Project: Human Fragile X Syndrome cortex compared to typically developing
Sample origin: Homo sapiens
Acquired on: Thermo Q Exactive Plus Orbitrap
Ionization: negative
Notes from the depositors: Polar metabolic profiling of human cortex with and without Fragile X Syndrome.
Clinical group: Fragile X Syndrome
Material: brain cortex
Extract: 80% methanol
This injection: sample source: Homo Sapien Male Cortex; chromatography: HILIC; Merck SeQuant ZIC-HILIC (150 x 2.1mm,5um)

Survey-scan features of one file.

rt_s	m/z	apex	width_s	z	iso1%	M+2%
9	89.023	2.8e6	9	-	-	-
9	106.040	9.4e5	6	-	-	-
17	106.040	2.0e6	7	-	-	-
17	132.056	3.6e5	9	-	-	-
18	166.053	8.2e5	15	-	-	-
20	89.023	2.8e6	13	-	-	-
26	166.053	8.4e5	9	-	-	-
26	76.969	5.2e5	18	-	-	-
28	106.040	1.7e6	6	1	6	1
30	83.024	4.7e5	7	-	-	-
36	106.040	1.2e6	19	-	-	-
39	166.053	8.7e5	12	-	-	-
42	89.023	2.9e6	12	-	-	-
42	130.086	4.5e5	6	-	-	-
42	88.039	3.8e5	7	-	-	-
43	107.035	5.2e5	7	-	-	-
46	76.969	5.1e5	7	-	-	-
49	89.023	2.7e6	7	-	-	-
49	130.086	4.6e5	10	-	-	-
50	166.053	9.3e5	15	-	-	-
56	106.040	8.8e5	6	-	-	-
61	89.023	2.9e6	10	-	-	-
61	166.053	9.2e5	26	-	-	-
62	130.086	4.5e5	10	-	-	-
64	89.023	2.5e6	4	-	-	-
65	107.035	3.9e5	13	-	-	-
68	89.023	2.6e6	4	-	-	-
69	130.086	4.7e5	6	-	-	-
69	88.039	3.8e5	12	-	-	-
71	106.040	1.3e6	13	-	-	-
74	76.969	4.9e5	15	-	-	-
75	93.033	1.3e6	71	-	-	-
77	107.035	3.7e5	10	-	-	-
84	89.023	2.7e6	49	-	-	-
85	885.551	1.9e6	15	1	50	19
85	834.531	1.8e6	10	1	77	32
85	473.283	1.0e6	6	1	28	5
85	786.529	7.6e5	12	1	40	-
85	416.761	7.0e5	9	2	48	-
85	806.547	5.1e5	15	1	47	19
85	857.520	4.0e5	12	1	54	28
86	421.227	1.8e6	13	1	22	3
87	788.546	2.9e6	12	1	46	12
87	393.769	1.7e6	10	2	45	-
87	888.625	1.5e6	16	1	53	30
87	94.979	1.2e6	43	-	-	-
87	904.619	9.5e5	16	1	54	-
87	339.200	1.2e6	23	1	22	-
88	902.642	4.0e5	16	1	61	-
88	83.024	3.9e5	25	-	-	-
89	690.905	7.2e5	10	2	75	-
90	106.040	1.6e6	23	1	6	-
90	107.035	5.9e5	7	-	-	-
90	892.619	4.0e5	23	1	61	23
90	132.056	3.7e5	20	-	-	-
91	734.914	3.6e6	10	2	80	-
91	770.924	3.8e5	10	2	99	-
93	771.932	6.3e6	12	2	79	-
93	785.948	4.6e6	13	2	81	-
93	748.929	1.2e6	12	2	88	-
93	906.635	8.7e5	19	1	47	19
93	374.245	1.1e6	23	1	22	3
94	283.264	8.9e6	25	1	20	3
94	850.469	2.2e6	10	2	88	-
94	836.454	2.0e6	10	2	84	-
94	952.501	9.5e5	12	2	92	-
94	938.485	6.9e5	9	2	98	-
94	103.556	6.6e5	6	-	-	-
94	293.179	1.9e6	18	1	16	2
94	555.273	4.4e5	22	-	-	-
94	531.273	3.6e5	19	1	32	-
96	325.184	3.7e6	20	1	22	5
96	281.249	1.2e6	23	-	-	-
96	103.501	1.1e6	6	-	-	-
96	101.999	8.2e5	9	-	-	-
96	303.233	6.1e5	18	1	27	-
96	358.242	4.1e5	22	1	25	-
97	265.148	5.0e6	13	1	12	5
97	297.153	2.1e6	15	1	18	4
97	103.613	8.2e5	6	-	-	-
97	930.488	7.2e5	13	2	86	-
97	309.174	4.2e5	14	1	15	-
97	255.233	1.8e7	22	1	18	-
97	311.169	4.3e6	18	1	19	5
97	509.289	1.2e6	19	1	25	-
97	483.273	5.1e5	19	-	-	-
98	931.496	2.9e7	13	2	95	-
98	917.481	2.3e7	13	2	92	-
98	103.501	1.5e6	4	-	-	-
98	945.511	1.5e6	19	2	100	-
98	103.557	1.4e6	7	-	-	-
98	101.944	1.2e6	13	-	-	-
98	102.000	1.1e6	10	-	-	-
98	916.473	6.7e5	14	2	105	-
98	924.488	6.2e5	16	2	96	-
98	101.942	3.6e5	13	-	-	-
100	599.321	1.2e7	26	1	30	-
100	568.268	1.9e6	23	-	-	-
100	620.661	7.6e5	11	3	106	-
100	919.990	6.4e5	14	-	-	-
100	103.555	4.5e5	6	-	-	-
100	103.499	4.4e5	6	-	-	-
101	919.488	2.2e6	13	1	10	-
101	93.033	1.2e6	9	-	-	-
101	253.217	4.6e5	19	1	26	25
102	227.201	9.9e5	19	-	-	-
102	611.317	5.6e5	11	3	89	-
102	240.979	4.2e5	9	1	9	-
103	619.289	3.4e6	22	1	31	-
103	522.284	1.3e6	24	-	-	-
103	597.305	1.0e6	23	1	32	-
103	524.299	8.9e5	27	1	26	-
103	76.969	4.4e5	87	-	-	-
103	569.272	7.1e5	24	1	23	-
103	273.080	6.8e5	11	1	11	5
104	199.170	2.3e6	13	1	13	-
104	571.289	2.3e6	26	-	-	-
104	523.287	3.7e5	24	-	-	-
106	185.154	3.8e5	13	-	-	-
108	171.138	8.7e5	12	1	11	-
108	556.326	7.7e5	23	-	-	-
109	572.293	7.0e5	26	-	-	-
109	329.190	3.7e5	11	1	19	4
110	731.697	3.4e6	10	3	117	-
111	157.122	1.1e7	9	1	10	1
111	722.353	2.0e6	9	3	97	-
116	143.107	1.6e6	10	1	10	-
117	353.161	5.8e5	9	1	21	-
119	303.138	1.8e6	6	1	14	5
119	242.176	1.3e6	7	1	14	-
119	163.075	5.4e5	9	-	-	-
120	277.156	3.8e5	9	1	16	-
121	708.350	2.4e7	6	3	108	-
121	187.006	3.5e6	14	1	8	4
121	78.781	9.0e5	4	-	-	-
121	717.021	8.7e5	6	3	91	-
121	129.091	7.8e5	9	-	-	-
121	707.678	6.0e5	6	3	104	-
121	713.021	5.5e5	4	3	104	-
121	243.171	4.6e5	6	1	13	-
121	78.818	4.2e5	4	-	-	-
121	631.797	4.1e5	4	2	103	-
122	632.047	5.6e5	5	2	41	-
122	515.271	3.8e5	6	1	26	-
123	717.693	3.3e7	6	3	114	-
123	727.037	3.4e6	6	3	85	-
123	614.537	1.2e6	4	2	37	-
123	471.245	7.6e5	5	1	21	-
123	285.126	7.5e5	5	1	14	-
123	79.856	6.9e5	6	-	-	-
123	735.708	5.7e5	6	3	79	-
123	828.729	4.2e5	4	3	96	-
123	290.088	3.8e5	5	1	13	-
123	611.043	3.3e6	4	2	43	-
123	610.792	2.7e6	4	2	96	-
123	604.035	1.9e6	4	1	8	-
123	621.545	1.8e6	4	2	47	-
123	621.294	1.6e6	4	2	95	-
123	603.784	1.5e6	4	2	91	-
123	383.192	1.2e6	4	1	20	-
123	427.218	1.1e6	4	1	21	4
123	614.286	1.0e6	4	2	81	-
123	551.219	8.9e5	4	1	29	-
123	229.155	8.4e5	5	1	12	-
123	604.537	6.7e5	4	-	-	-
123	647.317	6.6e5	4	3	100	-
123	275.106	3.9e5	4	2	34	-
123	637.972	3.7e5	4	3	88	-
123	618.051	3.7e5	4	-	-	-
124	202.108	2.9e6	7	-	-	-
124	236.093	2.6e6	5	1	12	-
124	309.102	2.1e6	5	1	13	5
124	115.075	1.3e6	7	-	-	-
124	339.166	9.4e5	4	1	15	-
124	207.012	6.4e5	10	-	-	-
124	814.725	6.0e5	6	3	154	-
124	165.055	4.2e5	6	-	-	-
130	89.023	2.7e6	7	-	-	-
133	166.053	7.6e5	9	-	-	-
135	220.064	4.1e5	44	1	11	5
139	166.053	7.6e5	10	-	-	-
142	130.086	5.1e5	107	-	-	-
142	88.039	4.4e5	10	-	-	-
143	106.040	6.5e5	9	-	-	-
152	106.040	6.3e5	6	-	-	-
153	89.023	2.8e6	19	-	-	-
153	94.979	1.1e6	59	-	-	-
155	166.053	7.6e5	7	-	-	-
156	93.033	1.4e6	72	-	-	-
162	166.053	7.7e5	7	-	-	-
167	166.053	7.8e5	10	-	-	-
169	89.023	2.7e6	4	-	-	-
169	106.040	8.4e5	6	-	-	-
169	88.039	4.1e5	10	-	-	-
171	117.054	4.1e5	10	-	-	-
177	276.001	4.0e5	17	1	12	10
178	89.023	2.7e6	13	-	-	-
178	178.050	7.9e5	46	-	-	-
178	102.055	4.8e5	78	-	-	-
182	190.054	2.7e6	54	-	-	-
